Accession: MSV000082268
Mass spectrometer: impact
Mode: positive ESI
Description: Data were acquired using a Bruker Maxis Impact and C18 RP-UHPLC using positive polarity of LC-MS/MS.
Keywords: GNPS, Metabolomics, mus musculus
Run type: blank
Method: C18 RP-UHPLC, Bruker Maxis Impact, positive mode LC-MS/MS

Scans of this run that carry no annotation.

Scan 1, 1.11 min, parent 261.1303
peak_mz | relative abundance %
---: | ---:
98.9767 | 4.81
112.9916 | 3.63
131.0009 | 8.11
149.0109 | 11.43
261.1299 | 100.00

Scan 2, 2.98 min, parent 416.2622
peak_mz | relative abundance %
---: | ---:
102.0904 | 11.69
115.0400 | 6.15
123.1167 | 16.22
159.0663 | 28.64
176.0913 | 5.67
216.1229 | 100.00
217.1274 | 17.19

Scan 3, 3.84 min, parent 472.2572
peak_mz | relative abundance %
---: | ---:
308.2236 | 5.71
452.2623 | 4.27
469.2480 | 22.17
469.7511 | 10.81
472.2575 | 100.00

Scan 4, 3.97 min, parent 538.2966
peak_mz | relative abundance %
---: | ---:
535.2830 | 9.84
535.7905 | 6.78
536.2918 | 4.34
538.2961 | 100.00

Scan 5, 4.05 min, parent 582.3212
peak_mz | relative abundance %
---: | ---:
133.0889 | 6.92
558.0080 | 6.30
579.3144 | 7.39
579.8143 | 6.24
582.3224 | 100.00

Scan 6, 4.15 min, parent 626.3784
peak_mz | relative abundance %
---: | ---:
541.0059 | 12.02
622.0229 | 5.08
623.0318 | 100.00
624.0329 | 26.76

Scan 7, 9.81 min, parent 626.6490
peak_mz | relative abundance %
---: | ---:
476.9892 | 4.17
477.9887 | 4.42
478.9876 | 5.51
541.0077 | 15.15
542.0098 | 5.47
559.0178 | 8.13
623.0317 | 100.00
624.0323 | 70.41
625.0348 | 9.28

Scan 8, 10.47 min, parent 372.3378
peak_mz | relative abundance %
---: | ---:
177.1248 | 5.76
217.1588 | 39.87
233.1902 | 100.00
234.1946 | 19.04

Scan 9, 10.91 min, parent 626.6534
peak_mz | relative abundance %
---: | ---:
190.9014 | 31.23
415.9781 | 5.00
476.9973 | 5.88
477.9904 | 7.32
478.9873 | 4.88
541.0070 | 13.65
559.0203 | 8.51
560.0196 | 4.88
623.0309 | 100.00
624.0303 | 67.29
625.0341 | 7.07
